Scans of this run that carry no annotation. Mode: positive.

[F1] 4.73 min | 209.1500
strong (>30%): 191.2040 139.0865
medium (5-30%): 167.1865 163.1156 151.0605
weak (<5%): 191.9164 153.0781 149.1640 121.1582 113.0601

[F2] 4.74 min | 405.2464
strong (>30%): 388.3835 387.3972 347.2983 342.3249 331.1378
medium (5-30%): 370.4252 359.2459 345.4026 341.3804 273.2760

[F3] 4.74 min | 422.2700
strong (>30%): 404.3923 359.3318 325.3799
medium (5-30%): 405.4225 377.3522 364.4095 348.3788 153.1779 127.1065 113.0282

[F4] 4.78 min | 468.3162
strong (>30%): 450.4050 423.3014 405.3548 387.3531
medium (5-30%): 451.4739 410.5052 408.4740 353.4232 137.1422 123.1606

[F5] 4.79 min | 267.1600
strong (>30%): 267.1570 169.0859 123.0805
medium (5-30%): 249.1479 231.1378 209.1172 207.1379 203.1431 121.1013 109.0649

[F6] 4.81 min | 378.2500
strong (>30%): 361.2883 360.3323 343.2368 333.2537 315.3649
medium (5-30%): 320.3093 304.2680 185.1577 157.0742 123.1215

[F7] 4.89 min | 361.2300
strong (>30%): 344.2951 343.3502 325.3719 316.2987 303.3162 298.3073 269.3014
medium (5-30%): 329.3216 326.3978 301.3595

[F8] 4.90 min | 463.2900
strong (>30%): 446.3246 445.4251 431.4104 405.4055 389.4186 387.3396 369.3735
medium (5-30%): 403.3547 400.4470 331.3176

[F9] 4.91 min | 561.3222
strong (>30%): 487.4844 429.4232 427.4213 369.3955 311.3227 253.2697
medium (5-30%): 441.4833 355.3334 297.2976 195.1953

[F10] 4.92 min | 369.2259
strong (>30%): 351.4028 309.3615 295.2908
medium (5-30%): 352.2400 337.2827 255.2992 237.2343 221.1794 183.1757 123.1443

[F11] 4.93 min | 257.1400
strong (>30%): 240.2444 239.2459 197.2396
medium (5-30%): 240.9613 223.2180 199.1841 167.1108 141.0719 138.1795 116.0939

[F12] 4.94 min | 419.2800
strong (>30%): 401.3580 374.4242 356.3614 345.2527 255.2707 213.1371
medium (5-30%): 389.3229 329.3549 271.2605 269.2493

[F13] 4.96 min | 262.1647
strong (>30%): 227.1242
medium (5-30%): 227.9577 188.1930 185.1596 171.2004
weak (<5%): 246.2403 225.8778 202.2240 137.1295

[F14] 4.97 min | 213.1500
strong (>30%): 185.2320
medium (5-30%): 157.1707 155.1900 139.1609 138.1570
weak (<5%): 186.0217 181.1931 154.2005 137.1321 135.1509

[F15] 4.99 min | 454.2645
strong (>30%): 436.2738 140.1435 138.1285 123.0804 121.8388 115.0751 110.0317 101.0601 99.0437 97.0647

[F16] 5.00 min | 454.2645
strong (>30%): 437.4787 436.2937
medium (5-30%): 445.8436 419.4405 411.5010 394.4180 393.1236 381.3571 380.4687 373.3071

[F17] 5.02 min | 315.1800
strong (>30%): 239.1251 163.0727
medium (5-30%): 209.1143 207.0987 177.0883

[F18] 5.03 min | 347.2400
strong (>30%): 329.3260 315.3687
medium (5-30%): 330.3943 319.3962 318.3384 290.2335 283.3384 273.2504 156.9680 122.1481

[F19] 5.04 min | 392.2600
strong (>30%): 375.3597 374.3881 357.1747 329.2434 311.2833 295.3205 123.0859
medium (5-30%): 111.1258 99.1202 97.0665

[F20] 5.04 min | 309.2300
strong (>30%): 291.2982 251.2367 233.1972 193.1795 175.1192 117.1221
medium (5-30%): 273.3191 263.3309 249.2091 59.0873

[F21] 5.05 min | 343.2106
strong (>30%): 325.3811 255.1985
medium (5-30%): 311.2942 298.2251 297.3606 283.2821 269.2536 239.1710 209.1874 197.2445

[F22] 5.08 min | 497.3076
strong (>30%): 239.1249 195.0986 165.0881 163.0727
medium (5-30%): 437.2514 423.2348 365.1927 271.1507 207.0984 140.1435

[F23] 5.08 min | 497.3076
strong (>30%): 479.4879 465.3631 439.4102 437.3799 423.3657 421.3839 271.1561 239.1788 195.1223
medium (5-30%): 365.3374

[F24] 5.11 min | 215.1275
strong (>30%): 180.2182 123.1137 97.0912
medium (5-30%): 183.2350 169.2195 159.1150 157.1690 153.0540 143.1243 137.1422

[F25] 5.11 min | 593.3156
strong (>30%): 593.3093 387.2006 313.1623 255.1201 253.1411 195.0990 181.0834
medium (5-30%): 461.2356 329.1574 327.1782

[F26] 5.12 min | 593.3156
strong (>30%): 519.5004 461.4277 401.3848 387.3633 327.3051 313.3040
medium (5-30%): 329.3006 255.2467 253.3060 195.1699

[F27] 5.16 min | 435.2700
strong (>30%): 417.4518 403.4049 377.4198 365.3638 293.2701 281.2450
medium (5-30%): 418.4458 390.3265 265.3332 143.0670

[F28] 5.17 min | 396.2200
strong (>30%): 379.3618 378.3347
medium (5-30%): 377.4608 361.2482 360.3250 351.3770 350.3453 140.1261 99.1316 97.1258

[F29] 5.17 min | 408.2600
strong (>30%): 391.3749 390.4055 389.4605 345.2534
medium (5-30%): 376.4506 373.4610 327.3512 308.3456 305.3002 123.1406

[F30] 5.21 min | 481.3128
strong (>30%): 423.3268 405.3176 387.2712
medium (5-30%): 463.4853 421.4767 369.3122 215.1198 181.1797 157.0503 123.0948

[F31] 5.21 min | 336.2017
strong (>30%): 318.3067
medium (5-30%): 319.3405 301.1364 273.2212 262.2923 123.1286 115.1418 113.1447
weak (<5%): 248.0040 173.2096

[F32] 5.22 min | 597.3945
strong (>30%): 521.4547 503.4126
medium (5-30%): 579.5748 539.5415 485.3875 273.1606 255.2238 239.2278 215.2007 181.2004

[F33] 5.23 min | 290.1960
strong (>30%): 273.2860 272.3026 245.2827 171.1872 169.1819
medium (5-30%): 227.0710 209.1298 170.1922
weak (<5%): 204.1758 153.1981

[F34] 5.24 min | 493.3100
strong (>30%): 475.5093 435.3205 419.3768
medium (5-30%): 461.5113 417.4393 399.3825 380.4572 343.1848 287.2034 285.2323

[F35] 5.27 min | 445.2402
strong (>30%): 385.3348 371.3075 313.2653 253.1859 195.1683
medium (5-30%): 429.1759 427.3750 311.2554 255.1921 181.0870

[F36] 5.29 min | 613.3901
strong (>30%): 595.6078 555.4764 537.5146 519.4235 215.1572
medium (5-30%): 581.4917 553.4921 358.2354 357.2772 356.2469

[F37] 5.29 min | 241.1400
strong (>30%): 223.1556
medium (5-30%): 223.9972 209.2053 205.2124 195.2146 181.2299 111.1489
weak (<5%): 184.9908 168.1856 167.1485

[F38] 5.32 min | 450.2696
strong (>30%): 433.3922 432.3890 415.4214 405.4121 387.4763 369.3685 123.0977
medium (5-30%): 353.3806 157.1311 141.1621

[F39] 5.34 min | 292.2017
strong (>30%): 274.3362 221.2582
medium (5-30%): 275.2797 247.2652 234.2758 222.2000 218.2448
weak (<5%): 233.2254 193.1148 115.0927

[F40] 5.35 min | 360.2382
strong (>30%): 343.3325 342.3596 325.3082 315.3000 297.2350 270.3093
medium (5-30%): 300.3317 157.1154 127.1700 99.1380

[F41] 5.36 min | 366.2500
strong (>30%): 348.3275
medium (5-30%): 349.3591 330.2757 321.2501 308.3735 303.3005 285.2975 278.3456 123.1254 97.1302

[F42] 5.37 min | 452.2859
strong (>30%): 435.2736 434.4022 394.3714 123.0666
medium (5-30%): 433.7604 417.3545 407.3741 389.3004 373.3289 365.4193

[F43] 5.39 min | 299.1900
strong (>30%): 281.2630 253.2958
medium (5-30%): 282.2746 267.2969 263.2757 254.2422 239.2971 199.2000 171.1129 169.1414

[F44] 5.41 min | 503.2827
strong (>30%): 503.2806 429.2456 311.1827 253.1410 195.0989
medium (5-30%): 371.2062 369.2247 297.1671 239.1253 181.0835

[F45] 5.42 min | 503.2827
strong (>30%): 443.4571 429.4124 371.3548 369.3940 311.3143 253.2685 195.1657
medium (5-30%): 255.2470 239.2626 181.1891

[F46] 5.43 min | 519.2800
strong (>30%): 445.2422 387.2020 371.2064 327.1786 313.1624 311.1829 255.1202 253.1411 195.0990 181.0835

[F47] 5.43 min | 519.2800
strong (>30%): 445.3965 387.4269 371.4219 327.3678 313.3260 255.2800 253.2726
medium (5-30%): 487.4637 311.3507 195.1799

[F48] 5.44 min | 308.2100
strong (>30%): 263.2239 262.2704 261.3257 251.2055 235.1682 234.2939 222.1085 179.0119 155.1744 139.1635

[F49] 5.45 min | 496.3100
strong (>30%): 478.4834 438.4543
medium (5-30%): 479.3952 477.5024 464.5670 461.3587 436.4713 422.4085 399.3832 365.3651

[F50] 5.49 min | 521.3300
strong (>30%): 503.5117 489.4399 485.4874
medium (5-30%): 463.3627 447.4675 445.4477 427.3410 409.4162 339.2994 215.1253

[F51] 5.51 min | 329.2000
strong (>30%): 311.3447 297.3497 269.3393 123.1304
medium (5-30%): 312.3610 299.3654 255.2957 253.2318 183.0904 113.1240

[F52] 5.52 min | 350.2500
strong (>30%): 333.3185 332.3717 292.3373
medium (5-30%): 322.1890 315.3219 305.3537 293.2400 287.1625 140.1795 115.1058

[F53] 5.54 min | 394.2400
strong (>30%): 376.3423
medium (5-30%): 377.3105 358.3538 349.3197 346.4299 331.3115 297.1342 292.3291 123.1209 99.1036

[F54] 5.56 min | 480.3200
strong (>30%): 462.5430 417.3643 399.4228 365.4099
medium (5-30%): 463.4501 461.7761 435.5032 404.4229 383.4403 123.1421

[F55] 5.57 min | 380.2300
strong (>30%): 362.3423 335.3359
medium (5-30%): 363.3057 348.3724 345.3517 334.4032 293.3633 292.3379 113.0490 88.1070

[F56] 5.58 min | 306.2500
strong (>30%): 289.3138 288.2843
medium (5-30%): 278.2645 274.3162 261.2095 260.1929 248.2860 192.1877 177.1867 137.1541

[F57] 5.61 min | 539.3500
strong (>30%): 481.3820 463.3948 445.3747
medium (5-30%): 522.3436 521.5345 479.2814 215.2548 181.1489 123.0875
weak (<5%): 506.3476

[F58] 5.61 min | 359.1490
strong (>30%): 341.2954 267.1932 251.1911 249.1937
medium (5-30%): 231.1660 219.1400 145.0869 127.0354 97.0417 91.1038

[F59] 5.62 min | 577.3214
strong (>30%): 577.3144 371.2048 311.1828 255.1201 253.1410 195.0989
medium (5-30%): 503.2812 445.2403 313.1622 181.0835

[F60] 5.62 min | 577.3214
strong (>30%): 503.4125 445.3482 385.3169 371.3083 313.2269 311.2461 255.1736 253.1518
medium (5-30%): 429.3363 369.2826

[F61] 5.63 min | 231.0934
strong (>30%): 189.1830 187.1635 185.2363 171.0531 159.1664
medium (5-30%): 215.9859 215.1024 175.9872 113.0170 97.0983

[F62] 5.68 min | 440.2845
strong (>30%): 422.3911
medium (5-30%): 423.3967 408.4251 405.4084 404.3521 395.3919 380.2690 366.3819 352.3185 123.0328

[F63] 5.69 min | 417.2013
strong (>30%): 399.3648 398.3972 371.3263 353.2782 329.1769
medium (5-30%): 400.3968 385.4308 382.3879 381.3856 372.2744

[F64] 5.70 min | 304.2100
strong (>30%): 286.1802 286.1433 277.1791 211.1351 149.0585 139.1127 127.0748 123.0806 113.0599 97.0654

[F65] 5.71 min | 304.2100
strong (>30%): 287.3484 286.3308
medium (5-30%): 276.1318 272.2900 262.3150 198.2530 137.1694 127.1484 123.0851 113.0963

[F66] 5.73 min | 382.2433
strong (>30%): 365.3851 364.3493 350.4139
medium (5-30%): 347.3491 346.3847 337.3634 324.2838 322.3853 313.1792 241.2208

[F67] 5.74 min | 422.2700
strong (>30%): 377.4275 376.4477
medium (5-30%): 405.4724 387.3759 386.4142 359.3078 335.3906 125.1312 113.0580 99.1021

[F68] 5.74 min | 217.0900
strong (>30%): 189.0910 189.0544 161.0597
medium (5-30%): 175.1117 161.0962
weak (<5%): 147.0803 133.0648

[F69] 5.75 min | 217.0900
strong (>30%): 200.2338 189.1854
medium (5-30%): 200.9163 190.0087 173.0638 161.1662 159.1586
weak (<5%): 164.1702

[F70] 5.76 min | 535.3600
strong (>30%): 517.5903 503.4888 461.4201 459.3803 441.3430 403.3851 329.2850 229.1665 215.2401 211.2125

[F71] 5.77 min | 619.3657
strong (>30%): 545.4784 499.4559 487.3908 485.4308 427.3727 369.3127 311.2782
medium (5-30%): 559.4769 355.3519 253.1813

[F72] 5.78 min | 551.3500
strong (>30%): 533.4686 519.4638 493.3955 477.4195 475.5306 439.3792
medium (5-30%): 532.5745 523.8376 491.4167 457.4712

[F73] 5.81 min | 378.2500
strong (>30%): 361.2542 360.3477 292.2680
medium (5-30%): 346.4135 343.3136 342.3710 333.2573 315.2945 157.1157 99.0455

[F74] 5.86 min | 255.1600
strong (>30%): 237.2570 195.2161
medium (5-30%): 238.0088 219.2388 197.2281 155.1721 154.2019 138.0182 137.0901 123.1373

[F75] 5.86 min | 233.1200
strong (>30%): 233.1164 215.1068 187.1119
medium (5-30%): 205.1224 191.1069 149.0599 135.0807 111.0443
weak (<5%): 171.1382 106.0865

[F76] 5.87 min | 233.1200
strong (>30%): 215.1590 187.1422
medium (5-30%): 205.1320 191.2303 189.1899 187.8167 106.0925
weak (<5%): 175.1604 173.1544 149.1784

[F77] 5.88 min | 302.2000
strong (>30%): 275.1754
medium (5-30%): 246.1234 99.0442 97.0650
weak (<5%): 157.0861 127.0752 113.0597 102.0917

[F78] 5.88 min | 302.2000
strong (>30%): 285.3158 275.3311 246.3083
medium (5-30%): 267.3313 227.2539 167.1826 157.1753 97.0874
weak (<5%): 266.3231 113.1530

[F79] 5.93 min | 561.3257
strong (>30%): 501.5247 487.4900 429.4355 369.4087 311.3384 253.2922
medium (5-30%): 543.5439 427.4392 371.3838 195.1806

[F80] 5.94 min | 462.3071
strong (>30%): 446.3695 445.5028 405.4509
medium (5-30%): 431.5252 418.4147 403.4723 400.4756 172.1864 157.1847 123.0127

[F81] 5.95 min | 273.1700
strong (>30%): 256.2024 255.2207 215.2364
medium (5-30%): 245.2638 237.2382 231.2499 217.2342 185.2135 160.1507 151.1886

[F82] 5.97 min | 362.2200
strong (>30%): 345.3897 344.4273
medium (5-30%): 343.4037 330.1889 327.3664 317.3149 253.3106 157.1297 123.0977 99.1294

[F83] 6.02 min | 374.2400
strong (>30%): 357.4120 356.3806 311.3394 291.3217
medium (5-30%): 339.3964 300.2968 297.3469 293.3357 290.2684 181.1767

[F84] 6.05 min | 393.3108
strong (>30%): 376.3744 320.3050
medium (5-30%): 375.3365 293.2660 123.1046
weak (<5%): 376.9754 348.3986 330.3566 292.2597 254.2031

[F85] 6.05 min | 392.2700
strong (>30%): 392.2729 373.2588 308.2159 307.2123 292.2017 289.2017
medium (5-30%): 374.2643 290.2046 186.1319 185.1273

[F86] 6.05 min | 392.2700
strong (>30%): 374.3831 373.4008 292.3445
medium (5-30%): 375.3645 329.2973 308.3630 307.2883 290.2807 289.2952
weak (<5%): 347.4228

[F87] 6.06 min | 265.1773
strong (>30%): 247.1964 233.2652
medium (5-30%): 229.2451 219.2426 207.2271 205.2286 195.1948 153.1503 149.1675 137.1080

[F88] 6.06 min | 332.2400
strong (>30%): 314.3015 258.2912 169.1196 151.1523 113.0813
medium (5-30%): 315.2638 297.2551 287.2632 269.2475 123.1285

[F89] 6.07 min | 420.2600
strong (>30%): 403.3003 402.4126 375.3489
medium (5-30%): 385.3417 374.3924 362.3530 357.3323 344.3219 320.3665 235.1026

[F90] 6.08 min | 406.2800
strong (>30%): 389.2873 388.3524 361.2623 343.2984 304.2136
medium (5-30%): 360.2360 332.3827 123.1347 113.0906 99.0405

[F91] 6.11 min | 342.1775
strong (>30%): 325.3520 297.3561
medium (5-30%): 323.6649 310.3786 307.3793 279.3444 258.3186 244.2983 213.1905 91.1240

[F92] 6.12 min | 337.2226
strong (>30%): 321.3151
medium (5-30%): 320.3304 293.3638 226.2437
weak (<5%): 323.3551 322.1394 292.3573

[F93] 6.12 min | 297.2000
strong (>30%): 279.3449 265.2915 196.2514
medium (5-30%): 280.1394 239.2808 219.2279 199.1763 195.2452 181.1562
weak (<5%): 224.2251

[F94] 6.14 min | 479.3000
strong (>30%): 461.4530 447.4297 421.3607 403.3178 392.4153 391.3570 366.3665 365.4378 160.1280
medium (5-30%): 415.3674

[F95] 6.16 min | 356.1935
strong (>30%): 339.3457 338.3706
medium (5-30%): 324.3223 321.3930 311.2639 300.3153 298.3578 293.2867 258.3138 183.2107

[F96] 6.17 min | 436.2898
strong (>30%): 418.4342 391.4016
medium (5-30%): 419.3701 404.4619 390.3495 378.4218 376.3958 373.4263 335.4095 123.0822

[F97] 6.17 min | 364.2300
strong (>30%): 346.2490 140.1434
medium (5-30%): 292.2022 224.1868
weak (<5%): 280.1658

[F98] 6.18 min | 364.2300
strong (>30%): 346.3604 292.2610
medium (5-30%): 347.3428 224.2217 140.1603
weak (<5%): 345.3485 306.3383

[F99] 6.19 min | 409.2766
strong (>30%): 392.3893 292.2579
medium (5-30%): 391.4568 361.3541 336.2942 333.3188 332.3116 293.2739
weak (<5%): 364.3103 360.3689

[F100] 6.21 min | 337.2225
strong (>30%): 320.2726 319.2932
medium (5-30%): 309.3156 292.3273 253.1866 252.1996
weak (<5%): 301.3032 279.2581 179.1230

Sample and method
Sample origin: Homo sapiens
Mass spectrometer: LTQ Orbitrap Velos
Study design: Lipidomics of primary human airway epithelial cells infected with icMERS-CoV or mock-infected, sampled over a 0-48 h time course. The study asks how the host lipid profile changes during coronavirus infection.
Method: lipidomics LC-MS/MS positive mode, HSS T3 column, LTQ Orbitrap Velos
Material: primary human airway epithelial cells
Time: 12 h
Treatment: icMERS-CoV infection
Project: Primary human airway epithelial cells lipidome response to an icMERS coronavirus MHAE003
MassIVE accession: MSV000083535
